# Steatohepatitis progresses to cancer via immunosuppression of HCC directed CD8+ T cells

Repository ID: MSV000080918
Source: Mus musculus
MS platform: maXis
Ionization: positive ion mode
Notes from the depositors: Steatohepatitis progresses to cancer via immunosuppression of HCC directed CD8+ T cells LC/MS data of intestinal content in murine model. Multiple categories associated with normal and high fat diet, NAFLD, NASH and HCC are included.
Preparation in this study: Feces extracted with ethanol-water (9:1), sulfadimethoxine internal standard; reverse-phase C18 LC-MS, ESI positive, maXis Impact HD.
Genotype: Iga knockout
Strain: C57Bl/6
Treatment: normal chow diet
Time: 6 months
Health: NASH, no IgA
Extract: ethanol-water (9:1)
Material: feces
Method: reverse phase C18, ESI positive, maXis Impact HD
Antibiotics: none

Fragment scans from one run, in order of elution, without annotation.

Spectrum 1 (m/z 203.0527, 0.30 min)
{"mass": [84.0795, 84.9609, 88.9655, 96.0132, 98.9739, 102.0898, 111.9852, 117.0797, 120.0284, 126.0103, 135.0302, 151.9673, 158.0088, 167.0216, 173.9864, 180.9761, 195.0227, 203.0520], "I": [12, 10, 17, 8, 27, 10, 10, 15, 12, 8, 14, 10, 20, 9, 19, 10, 9, 100]}

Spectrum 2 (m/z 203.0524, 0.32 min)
{"mass": [84.0413, 85.0251, 85.0623, 85.0732, 102.0875, 114.0699, 138.9697, 143.9969, 154.9650, 159.9655, 161.0141, 173.9857, 174.9832, 176.9846, 179.1217, 192.0488, 196.9718, 203.0536], "I": [32, 26, 32, 38, 70, 31, 26, 28, 34, 29, 25, 94, 50, 68, 35, 24, 33, 100]}

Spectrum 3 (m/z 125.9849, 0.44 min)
{"mass": [84.9570, 93.0159, 102.9662, 112.9627, 113.0047, 120.9730, 122.9779, 125.9871], "I": [100, 9, 48, 5, 7, 7, 6, 8]}

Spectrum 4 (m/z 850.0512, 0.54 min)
{"mass": [118.1419, 212.9111, 248.9139, 267.0183, 271.9201, 319.9327, 328.9486, 342.9765, 431.9509, 563.9802, 675.9828, 694.0259, 723.2317, 774.2294, 807.9987, 809.0016, 810.0063, 850.0425], "I": [9, 6, 10, 8, 7, 8, 6, 8, 6, 13, 22, 6, 6, 6, 100, 24, 10, 35]}

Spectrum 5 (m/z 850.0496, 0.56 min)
{"mass": [150.9884, 224.1295, 434.9448, 451.9640, 482.9984, 526.5163, 543.9594, 563.9687, 572.7827, 675.9779, 718.4098, 807.7292, 808.0018, 808.9373, 809.0068, 809.9975, 810.0286, 850.0496], "I": [5, 6, 5, 7, 4, 5, 7, 6, 5, 11, 5, 4, 100, 6, 23, 7, 6, 33]}

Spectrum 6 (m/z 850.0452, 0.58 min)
{"mass": [249.1313, 287.9943, 337.1909, 363.8452, 471.9662, 494.8065, 518.8800, 522.0961, 543.9669, 563.9706, 565.2071, 638.3559, 675.9805, 730.4935, 807.9290, 808.0015, 809.0057, 850.0461], "I": [4, 4, 4, 4, 4, 4, 3, 3, 6, 4, 4, 5, 11, 4, 11, 100, 7, 31]}

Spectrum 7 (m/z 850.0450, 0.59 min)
{"mass": [135.0016, 237.9538, 299.1926, 319.9251, 339.9467, 350.9796, 415.1581, 506.7001, 523.9640, 525.1036, 582.7839, 586.9838, 659.9688, 675.9677, 808.0008, 808.9875, 810.0118, 850.0504], "I": [11, 6, 6, 6, 6, 5, 6, 6, 6, 5, 6, 5, 5, 7, 100, 10, 6, 79]}

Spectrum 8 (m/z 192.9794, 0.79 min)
{"mass": [107.0841, 111.9556, 128.9830, 130.9932, 131.9758, 132.9601, 133.0460, 134.9746, 134.9879, 135.0417, 150.9621, 158.0228, 164.0242, 164.9874, 167.9737, 177.0052, 183.0218, 192.9778], "I": [16, 12, 12, 16, 12, 30, 11, 9, 13, 30, 26, 14, 17, 35, 20, 19, 13, 100]}

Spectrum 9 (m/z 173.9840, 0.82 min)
{"mass": [84.9545, 85.0441, 98.9756, 111.9809, 113.9631, 115.9391, 116.9693, 128.9810, 131.9518, 132.9367, 132.9577, 144.9818, 146.0007, 150.0123, 150.9694, 155.1074, 155.9749, 173.9832], "I": [10, 10, 12, 27, 8, 8, 11, 9, 12, 9, 27, 14, 9, 13, 35, 12, 99, 100]}

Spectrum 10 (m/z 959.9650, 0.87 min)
{"mass": [239.1033, 279.0366, 340.8060, 583.8036, 667.3707, 681.7484, 683.1785, 771.9800, 803.7604, 837.9572, 866.4333, 869.0760, 890.0039, 909.0365, 913.4014, 922.0195, 957.9835, 959.9645], "I": [10, 8, 8, 6, 8, 6, 7, 7, 6, 6, 6, 6, 6, 6, 6, 7, 19, 100]}

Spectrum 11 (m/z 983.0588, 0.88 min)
{"mass": [135.0042, 250.9062, 271.0960, 331.2580, 359.9573, 453.9486, 461.9970, 527.0109, 602.7507, 602.9153, 677.9691, 764.6993, 789.9871, 836.4580, 922.0109, 923.0190, 943.8978, 944.0135], "I": [11, 6, 9, 8, 7, 8, 8, 7, 7, 6, 7, 8, 12, 8, 100, 38, 7, 14]}

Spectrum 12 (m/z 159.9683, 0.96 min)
{"mass": [97.9682, 98.9731, 99.0437, 100.0737, 113.9620, 116.9843, 125.9636, 128.9361, 131.9711, 135.0001, 136.9496, 141.9266, 141.9527, 142.9599, 143.1022, 153.0072, 154.9774, 159.9672], "I": [14, 75, 17, 9, 40, 43, 10, 19, 48, 23, 8, 10, 52, 7, 11, 8, 7, 100]}

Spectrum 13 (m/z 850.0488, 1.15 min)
{"mass": [115.0327, 132.9839, 165.1037, 319.9308, 353.1799, 411.9503, 426.8941, 431.9421, 432.7970, 451.9639, 514.7728, 597.8214, 676.9858, 734.0044, 807.8505, 807.9994, 809.0046, 850.0400], "I": [6, 6, 6, 8, 6, 8, 6, 6, 6, 8, 6, 5, 10, 7, 6, 100, 15, 49]}

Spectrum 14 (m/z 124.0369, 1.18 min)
{"mass": [78.0314, 84.9421, 84.9599, 102.9650, 104.9697, 110.9483, 124.0376], "I": [4, 7, 8, 6, 8, 6, 100]}

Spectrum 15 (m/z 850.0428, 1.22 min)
{"mass": [132.9895, 256.9730, 271.9290, 359.9420, 381.8583, 471.9613, 472.9271, 503.9346, 563.1875, 675.9882, 676.9807, 693.9711, 694.9996, 742.3351, 807.8960, 808.0021, 809.0081, 850.0431], "I": [3, 4, 4, 4, 4, 4, 4, 3, 4, 12, 4, 6, 4, 4, 6, 100, 22, 27]}

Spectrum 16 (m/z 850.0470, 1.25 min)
{"mass": [247.9272, 248.9124, 276.9617, 339.9462, 468.2601, 539.9830, 583.9744, 644.8156, 655.9658, 675.9751, 677.0096, 685.6361, 794.5424, 807.9991, 808.3113, 809.0130, 814.2373, 850.0507], "I": [6, 6, 6, 9, 6, 10, 6, 6, 6, 13, 8, 6, 8, 100, 9, 13, 6, 40]}

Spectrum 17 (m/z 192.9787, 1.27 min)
{"mass": [89.0579, 93.0179, 132.9606, 133.0661, 135.0409, 146.9704, 148.9871, 149.0105, 150.9663, 161.0597, 164.0380, 164.9827, 165.0079, 166.9832, 171.9809, 173.9524, 183.0408, 192.9776], "I": [16, 14, 19, 8, 33, 12, 19, 12, 38, 10, 11, 30, 6, 5, 9, 7, 11, 100]}

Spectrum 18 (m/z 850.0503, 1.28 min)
{"mass": [131.9545, 154.9981, 225.9305, 246.9218, 285.7272, 300.9542, 359.9422, 520.0104, 543.9686, 614.9926, 675.9771, 693.9745, 695.9841, 753.8230, 807.9226, 808.0031, 809.0066, 850.0508], "I": [5, 7, 6, 5, 7, 5, 8, 5, 7, 5, 7, 5, 8, 5, 10, 100, 15, 36]}

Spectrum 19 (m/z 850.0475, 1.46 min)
{"mass": [227.9224, 245.9372, 258.9566, 302.0491, 353.0486, 353.1903, 357.0379, 431.9485, 453.9313, 460.0085, 504.9724, 563.9786, 655.9811, 675.9749, 808.0030, 808.2841, 809.0114, 850.0493], "I": [11, 21, 8, 10, 11, 12, 9, 18, 8, 12, 8, 10, 9, 22, 100, 9, 17, 50]}

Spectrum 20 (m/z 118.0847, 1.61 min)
{"mass": [100.0709, 101.0580, 113.9625, 118.0847], "I": [7, 8, 6, 100]}

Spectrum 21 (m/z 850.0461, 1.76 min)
{"mass": [180.0559, 229.0748, 243.9353, 300.9337, 518.9261, 530.9866, 543.9643, 554.3116, 563.9626, 592.0346, 662.6475, 666.7849, 675.9827, 728.7529, 800.0362, 807.9991, 809.0036, 850.0509], "I": [6, 6, 4, 5, 4, 5, 6, 5, 7, 6, 6, 4, 7, 8, 5, 100, 16, 24]}

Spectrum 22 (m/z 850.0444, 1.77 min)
{"mass": [169.0372, 232.9236, 261.9718, 316.9453, 341.9251, 355.9348, 426.4508, 574.7666, 651.3971, 675.9827, 696.0048, 708.4756, 712.9032, 738.7579, 807.9298, 808.0010, 809.0112, 850.0425], "I": [4, 4, 5, 6, 4, 6, 6, 5, 6, 16, 5, 5, 5, 7, 7, 100, 11, 35]}

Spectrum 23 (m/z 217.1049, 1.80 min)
{"mass": [109.0979, 121.0199, 130.9967, 132.9624, 133.9638, 135.1151, 159.0007, 173.9549, 173.9833, 177.0054, 188.9693, 193.0049, 193.1336, 195.0209, 202.1439, 204.1384, 212.1539, 217.1061], "I": [12, 9, 9, 11, 8, 11, 7, 9, 11, 8, 9, 7, 13, 8, 35, 9, 10, 100]}

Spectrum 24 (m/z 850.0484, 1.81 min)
{"mass": [287.9967, 315.0055, 319.0287, 341.9352, 398.4033, 451.9561, 452.9411, 499.5712, 552.5407, 586.6294, 657.0959, 675.9887, 689.2974, 735.0488, 742.9194, 808.0031, 809.0204, 850.0483], "I": [6, 6, 7, 5, 6, 10, 10, 8, 10, 5, 9, 13, 7, 6, 7, 100, 18, 52]}

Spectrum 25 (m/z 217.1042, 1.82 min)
{"mass": [105.0327, 112.9908, 127.0753, 129.9952, 130.9979, 132.9569, 146.9892, 155.9706, 158.0112, 173.9825, 174.9915, 192.1229, 202.1412, 203.0242, 203.2355, 205.1192, 208.1004, 217.1029], "I": [9, 7, 7, 7, 8, 14, 8, 7, 8, 7, 10, 10, 10, 8, 13, 11, 13, 100]}

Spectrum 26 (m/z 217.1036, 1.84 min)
{"mass": [112.9842, 128.9872, 133.9275, 134.9978, 155.9781, 174.9478, 177.0037, 182.1159, 192.9513, 193.0076, 193.1320, 194.9424, 195.0528, 195.9535, 202.1407, 204.1371, 211.9803, 217.1045], "I": [5, 7, 7, 9, 9, 8, 15, 8, 9, 8, 18, 10, 8, 10, 9, 8, 7, 100]}

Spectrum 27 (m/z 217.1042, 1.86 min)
{"mass": [132.9598, 133.9607, 149.9837, 154.9315, 154.9852, 173.9858, 174.9415, 178.0136, 186.1219, 192.9743, 193.9589, 197.1241, 199.0271, 199.9966, 202.1404, 204.1335, 207.1324, 217.1035], "I": [26, 10, 13, 10, 10, 25, 12, 11, 18, 28, 12, 14, 12, 15, 42, 20, 14, 100]}

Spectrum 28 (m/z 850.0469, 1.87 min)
{"mass": [235.9767, 265.0112, 320.9695, 336.9471, 392.7376, 451.9569, 490.5495, 563.9816, 597.1673, 606.9484, 626.8864, 670.5846, 675.9818, 676.9838, 680.0630, 808.0003, 809.0087, 850.0524], "I": [5, 6, 5, 4, 5, 6, 5, 12, 5, 6, 7, 5, 13, 7, 5, 100, 32, 35]}

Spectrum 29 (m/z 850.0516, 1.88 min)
{"mass": [153.0017, 245.9398, 247.9244, 299.9167, 388.9973, 568.1133, 576.8138, 615.9436, 635.9614, 636.4800, 664.0162, 675.9862, 680.3667, 695.9779, 787.9762, 807.9951, 809.0076, 850.0479], "I": [5, 7, 7, 6, 7, 9, 5, 9, 10, 5, 7, 15, 5, 7, 6, 100, 17, 31]}

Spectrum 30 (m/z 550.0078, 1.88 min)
{"mass": [74.9289, 113.9622, 118.9971, 185.9465, 200.0079, 200.1046, 353.0782, 376.7382, 469.9719, 472.9910, 481.0957, 511.1155, 526.5080, 526.9914, 527.5004, 528.0074, 528.5073, 538.4986], "I": [14, 18, 15, 17, 14, 18, 14, 16, 14, 21, 20, 15, 90, 100, 42, 28, 23, 21]}

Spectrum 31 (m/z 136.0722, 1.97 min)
{"mass": [115.0257, 117.9578, 131.9756, 132.9714, 134.0170, 134.0387, 136.0733], "I": [7, 14, 11, 7, 7, 12, 100]}

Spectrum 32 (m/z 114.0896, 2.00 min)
{"mass": [79.0521, 79.9836, 90.9446, 97.0745, 100.9400, 104.0099, 114.0896], "I": [2, 1, 4, 1, 1, 2, 100]}

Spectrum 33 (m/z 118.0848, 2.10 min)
{"mass": [98.9746, 118.0853], "I": [7, 100]}

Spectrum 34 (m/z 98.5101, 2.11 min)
{"mass": [86.0059, 87.0005, 96.0069], "I": [30, 100, 72]}

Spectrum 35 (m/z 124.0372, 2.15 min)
{"mass": [80.0447, 113.9625, 114.0245, 124.0378], "I": [7, 4, 11, 100]}

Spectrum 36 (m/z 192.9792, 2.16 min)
{"mass": [107.9530, 123.1161, 125.9584, 135.0002, 141.0104, 143.9490, 145.1219, 146.9771, 148.9837, 151.9467, 157.0648, 163.1050, 164.9780, 168.9431, 169.9648, 171.9868, 186.9799], "I": [17, 30, 51, 46, 41, 44, 71, 35, 68, 38, 40, 52, 100, 79, 32, 33, 32]}

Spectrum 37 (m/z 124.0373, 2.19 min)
{"mass": [78.0337, 90.9441, 99.9537, 124.0385], "I": [9, 7, 8, 100]}

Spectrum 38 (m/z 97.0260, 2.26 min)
{"mass": [81.0501, 87.0024], "I": [6, 100]}

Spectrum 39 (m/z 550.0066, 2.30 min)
{"mass": [115.9542, 133.9706, 149.0099, 247.9389, 321.9241, 464.7050, 495.1974, 506.5603, 524.8181, 526.0045, 526.5132, 526.9904, 527.2534, 527.4991, 527.9928, 531.4919, 535.5408, 538.4996], "I": [14, 17, 27, 11, 11, 10, 14, 10, 10, 12, 21, 100, 13, 17, 23, 11, 12, 15]}

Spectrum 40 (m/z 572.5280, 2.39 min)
{"mass": [131.0016, 139.0475, 164.9868, 166.9830, 249.9238, 328.9969, 331.2287, 348.1911, 374.1383, 395.4814, 436.3733, 447.6964, 498.2822, 507.5205, 526.5115, 535.4758, 544.4921, 549.7820], "I": [20, 17, 10, 13, 11, 12, 12, 13, 15, 24, 19, 20, 15, 17, 100, 11, 12, 12]}

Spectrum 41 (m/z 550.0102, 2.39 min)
{"mass": [95.0087, 115.9570, 247.9255, 314.9085, 337.2096, 338.9507, 410.1037, 426.1508, 430.1255, 442.9812, 480.0478, 525.9988, 526.5015, 526.9994, 527.5031, 528.0208, 531.4935, 532.0388], "I": [23, 23, 11, 13, 11, 16, 14, 16, 15, 12, 13, 12, 76, 100, 25, 16, 12, 11]}

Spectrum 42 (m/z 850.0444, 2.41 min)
{"mass": [236.9613, 276.1408, 322.2085, 411.9466, 431.9683, 442.3818, 446.0751, 482.4597, 506.0092, 517.9117, 563.9689, 573.2837, 635.5547, 676.0010, 807.9984, 808.9899, 824.8315, 850.0519], "I": [5, 6, 6, 5, 6, 6, 6, 5, 8, 5, 8, 7, 7, 6, 100, 17, 5, 26]}

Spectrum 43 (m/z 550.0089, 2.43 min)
{"mass": [115.9581, 130.9994, 133.9527, 230.9258, 237.8983, 281.0100, 321.9409, 329.2089, 335.1848, 362.9331, 386.9628, 422.1294, 526.5071, 526.9935, 527.0784, 527.4982, 527.9973, 536.9993], "I": [27, 16, 15, 15, 14, 15, 22, 16, 21, 16, 19, 15, 100, 94, 20, 58, 24, 22]}

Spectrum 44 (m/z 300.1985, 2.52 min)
{"mass": [109.1032, 136.0798, 140.1428, 159.0635, 173.0491, 176.0909, 193.1378, 202.1025, 212.9587, 216.1210, 235.1976, 250.0269, 250.1532, 253.0728, 256.1075, 258.2548, 285.2768, 300.2016], "I": [15, 10, 9, 10, 9, 12, 22, 21, 10, 20, 9, 12, 22, 11, 14, 15, 12, 100]}

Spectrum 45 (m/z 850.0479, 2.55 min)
{"mass": [119.0000, 187.9458, 193.9953, 243.0432, 298.9135, 338.2147, 357.9451, 492.5587, 562.0699, 613.8942, 631.4512, 657.1601, 675.9526, 675.9960, 808.0037, 808.9435, 809.0198, 850.0475], "I": [6, 5, 9, 7, 6, 6, 6, 7, 8, 8, 6, 8, 9, 8, 100, 6, 27, 25]}

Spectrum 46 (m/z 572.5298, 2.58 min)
{"mass": [98.9786, 130.9973, 149.0147, 164.9889, 167.0191, 187.9963, 201.0429, 290.0711, 314.0725, 355.2159, 443.4941, 459.9372, 509.5002, 526.4462, 526.5122, 527.5064, 531.4904, 535.5102], "I": [11, 14, 21, 10, 10, 12, 10, 11, 9, 14, 10, 10, 10, 9, 100, 9, 11, 12]}

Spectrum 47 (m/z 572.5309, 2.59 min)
{"mass": [149.0065, 208.0251, 247.9316, 267.1573, 339.2215, 348.9779, 360.9200, 395.4832, 406.8993, 442.5004, 466.1891, 469.5134, 526.4624, 526.5056, 527.0086, 527.5032, 531.1805, 531.4856], "I": [8, 9, 16, 8, 8, 7, 8, 8, 7, 8, 8, 12, 12, 100, 29, 8, 8, 8]}

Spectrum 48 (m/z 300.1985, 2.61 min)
{"mass": [95.0837, 102.0911, 123.1109, 135.0315, 145.0443, 148.0709, 152.9624, 159.0635, 187.9317, 193.1375, 202.1081, 212.0359, 216.1232, 233.0332, 256.0747, 261.1653, 291.0063, 300.1993], "I": [8, 24, 6, 9, 8, 11, 7, 15, 7, 9, 19, 9, 10, 8, 9, 7, 6, 100]}

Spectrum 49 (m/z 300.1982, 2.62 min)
{"mass": [84.0815, 92.0925, 102.0891, 115.0454, 123.1112, 177.1439, 191.1013, 193.1399, 202.1069, 216.1200, 228.1221, 240.0796, 255.0242, 277.9928, 279.0616, 284.1805, 288.1197, 300.1977], "I": [3, 5, 6, 5, 4, 3, 3, 10, 6, 11, 3, 4, 3, 4, 4, 5, 3, 100]}

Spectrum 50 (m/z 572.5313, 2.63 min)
{"mass": [149.0133, 162.0534, 164.9847, 167.9355, 278.9445, 349.9525, 362.9348, 410.0472, 412.0042, 428.6944, 475.4547, 526.5091, 527.0023, 531.5146, 533.8414, 535.5353, 537.4736, 550.4938], "I": [25, 10, 10, 12, 9, 8, 13, 8, 9, 8, 10, 100, 25, 9, 12, 10, 10, 10]}

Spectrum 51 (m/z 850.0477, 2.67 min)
{"mass": [182.9747, 208.8503, 247.9367, 299.9280, 319.9283, 414.9269, 451.9626, 470.8852, 494.9148, 503.5631, 533.2609, 564.4629, 675.9794, 695.9868, 764.2761, 808.0040, 808.8156, 809.0110], "I": [8, 8, 8, 13, 6, 7, 13, 9, 8, 8, 7, 7, 17, 7, 7, 100, 8, 26]}

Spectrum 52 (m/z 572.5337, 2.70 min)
{"mass": [131.0032, 149.0114, 167.0168, 187.9789, 255.0138, 357.8472, 362.8606, 372.0990, 378.9233, 424.4817, 442.5061, 472.0029, 485.3072, 526.5004, 527.0075, 531.4864, 541.9673, 570.1691], "I": [13, 13, 11, 10, 11, 12, 12, 11, 12, 15, 16, 13, 14, 100, 40, 12, 11, 11]}

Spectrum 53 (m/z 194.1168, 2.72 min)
{"mass": [90.9746, 107.0471, 131.0003, 135.0442, 152.9478, 153.0045, 159.0146, 164.9813, 167.9749, 172.9555, 177.0282, 180.0417, 194.1147], "I": [11, 5, 13, 22, 10, 7, 18, 28, 9, 13, 9, 17, 100]}

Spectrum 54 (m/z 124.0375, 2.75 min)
{"mass": [99.9416, 112.0144, 113.9633, 114.0316, 120.9761, 124.0386], "I": [4, 4, 9, 5, 5, 100]}

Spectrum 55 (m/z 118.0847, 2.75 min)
{"mass": [98.9694, 103.0199, 118.0855], "I": [12, 11, 100]}

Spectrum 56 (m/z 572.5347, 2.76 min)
{"mass": [111.1107, 246.9187, 247.9278, 309.9502, 334.8812, 342.9264, 362.1575, 367.2646, 379.8301, 391.1866, 451.5014, 475.4215, 477.3140, 522.7024, 526.5079, 527.0178, 535.5274, 545.9525], "I": [8, 13, 9, 10, 12, 8, 8, 10, 8, 10, 9, 20, 8, 9, 100, 45, 10, 10]}

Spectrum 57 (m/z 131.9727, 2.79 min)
{"mass": [86.0939, 90.9449, 100.9887, 113.0251, 113.9590, 120.0249, 122.9613, 129.0141], "I": [100, 10, 16, 14, 16, 14, 11, 20]}

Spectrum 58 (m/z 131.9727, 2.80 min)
{"mass": [86.0940, 99.0054, 100.9409, 102.0198, 112.0295, 113.9591, 120.0265, 122.0161, 131.9711], "I": [100, 21, 8, 8, 12, 30, 17, 13, 11]}

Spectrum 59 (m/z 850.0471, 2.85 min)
{"mass": [317.1578, 388.8302, 391.9371, 400.9027, 495.1135, 551.5024, 615.5416, 623.4279, 634.8585, 645.1494, 649.0268, 652.2062, 675.9784, 718.3408, 761.4878, 808.0005, 808.9941, 850.0551], "I": [8, 11, 16, 9, 9, 8, 11, 9, 9, 11, 12, 9, 13, 11, 8, 100, 20, 50]}

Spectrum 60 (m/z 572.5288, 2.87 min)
{"mass": [131.0025, 134.9904, 168.0283, 188.1428, 199.1408, 217.7777, 236.0356, 305.8634, 348.3228, 384.7402, 389.8557, 498.4894, 526.5046, 527.0134, 529.7418, 535.5135, 540.4675, 570.2880], "I": [8, 8, 11, 8, 8, 9, 8, 9, 8, 8, 9, 19, 100, 18, 8, 11, 8, 8]}

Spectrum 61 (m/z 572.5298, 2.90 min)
{"mass": [131.0014, 167.0227, 210.9258, 263.0071, 265.9550, 311.1340, 335.1637, 360.0970, 385.8067, 413.9488, 428.0491, 444.9959, 475.1346, 526.5035, 527.0143, 527.5114, 531.4733, 535.5109], "I": [15, 27, 12, 10, 8, 10, 18, 9, 10, 9, 9, 18, 14, 100, 26, 15, 9, 15]}

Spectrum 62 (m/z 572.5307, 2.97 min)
{"mass": [131.0000, 134.9807, 149.0033, 187.9861, 248.8222, 289.0194, 376.1182, 451.7243, 486.9042, 500.1541, 526.5098, 527.0195, 528.5020, 531.4941, 536.0010, 545.9543, 550.4273, 567.8251], "I": [10, 13, 11, 14, 10, 12, 12, 18, 10, 12, 100, 24, 11, 12, 12, 13, 13, 11]}

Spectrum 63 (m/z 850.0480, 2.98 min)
{"mass": [301.1895, 321.9145, 326.9729, 347.0278, 364.7466, 431.9512, 477.2325, 501.5041, 584.5110, 620.5124, 662.1241, 675.9643, 747.7792, 805.7906, 807.5920, 807.9982, 808.9966, 850.0389], "I": [7, 7, 6, 7, 6, 6, 6, 8, 6, 6, 7, 10, 7, 6, 6, 100, 8, 33]}

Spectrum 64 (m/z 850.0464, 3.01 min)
{"mass": [152.0136, 164.9524, 367.9375, 387.2122, 391.9337, 442.7632, 443.2847, 462.0268, 473.4273, 474.1344, 479.9607, 544.9543, 570.7065, 695.9865, 807.9384, 808.0006, 809.0106, 850.0439], "I": [7, 6, 7, 5, 9, 10, 7, 6, 7, 7, 8, 6, 7, 7, 11, 100, 18, 48]}

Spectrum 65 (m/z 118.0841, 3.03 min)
{"mass": [89.0090, 101.0285, 115.0502, 118.0829], "I": [10, 12, 7, 100]}

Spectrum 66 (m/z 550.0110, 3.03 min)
{"mass": [115.9513, 133.9681, 134.9537, 159.0779, 226.0333, 229.0771, 338.0774, 370.8793, 434.9481, 477.8416, 526.5035, 526.9946, 527.4910, 528.0092, 531.4965, 538.4978, 548.1506, 548.3410], "I": [20, 32, 10, 9, 10, 11, 18, 10, 14, 11, 100, 83, 34, 15, 25, 20, 11, 10]}

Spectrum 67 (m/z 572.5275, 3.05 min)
{"mass": [131.0038, 149.0106, 164.9840, 167.0259, 182.9426, 234.9538, 319.9867, 339.2182, 350.9842, 432.1353, 437.7782, 455.4469, 510.0034, 526.4376, 526.5084, 527.0029, 547.5083, 569.3146], "I": [15, 21, 12, 16, 12, 13, 13, 15, 12, 12, 12, 14, 13, 14, 100, 28, 15, 13]}

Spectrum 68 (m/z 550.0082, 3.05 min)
{"mass": [113.9931, 115.9600, 133.9687, 151.0092, 176.0102, 248.9216, 373.0838, 386.9670, 473.0944, 500.4996, 526.5123, 526.9923, 527.3372, 527.4984, 529.5104, 531.5045, 539.5096, 545.9479], "I": [13, 32, 41, 19, 15, 12, 12, 13, 13, 13, 100, 92, 13, 22, 12, 19, 13, 15]}

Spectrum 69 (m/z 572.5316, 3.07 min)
{"mass": [131.0029, 149.0126, 228.0317, 259.0177, 259.0941, 321.0240, 358.9893, 375.0941, 450.1812, 460.9634, 462.9143, 490.9369, 520.2601, 526.5090, 527.0000, 543.4987, 565.9583, 570.2352], "I": [10, 12, 9, 9, 10, 8, 9, 7, 8, 10, 7, 7, 7, 100, 32, 13, 7, 8]}

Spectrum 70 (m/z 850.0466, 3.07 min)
{"mass": [245.9365, 269.9368, 284.0427, 343.9253, 452.1828, 478.0270, 503.1801, 505.3837, 555.0506, 640.6071, 645.1250, 649.8961, 675.9688, 807.8810, 807.9956, 808.9545, 809.0026, 850.0446], "I": [8, 6, 6, 5, 6, 5, 6, 11, 6, 8, 6, 7, 15, 6, 100, 6, 9, 27]}

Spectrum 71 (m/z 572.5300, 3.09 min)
{"mass": [148.9964, 167.0175, 230.0872, 256.9582, 259.0956, 262.0173, 344.9507, 442.4897, 454.0233, 457.1979, 498.4963, 525.5820, 526.5074, 527.0080, 528.0114, 535.5200, 539.5005, 547.5191], "I": [12, 13, 12, 15, 12, 19, 11, 14, 13, 12, 17, 14, 100, 66, 19, 12, 11, 12]}

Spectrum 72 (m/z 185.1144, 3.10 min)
{"mass": [114.9640, 116.9958, 117.9687, 121.0045, 125.0286, 136.1213, 140.0030, 142.9161, 145.0061, 159.9626, 160.9641, 161.9680, 164.0301, 164.9848, 165.0429, 171.0165, 182.9502, 185.1151], "I": [6, 12, 7, 10, 8, 13, 11, 6, 9, 16, 8, 8, 17, 7, 7, 6, 11, 100]}

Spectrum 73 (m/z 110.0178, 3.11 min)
{"mass": [87.0020, 96.0073, 97.0089, 99.0116, 99.1134, 100.9404, 106.0128], "I": [100, 53, 14, 52, 22, 17, 20]}

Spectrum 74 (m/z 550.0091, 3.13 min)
{"mass": [95.0052, 115.9581, 116.9497, 149.0108, 167.0231, 304.1004, 315.1592, 400.1446, 426.4524, 428.9284, 510.8715, 525.9958, 526.5084, 526.9926, 527.4911, 531.5026, 538.4959, 541.0156], "I": [13, 77, 14, 21, 19, 14, 15, 16, 16, 16, 15, 23, 100, 79, 78, 37, 34, 15]}
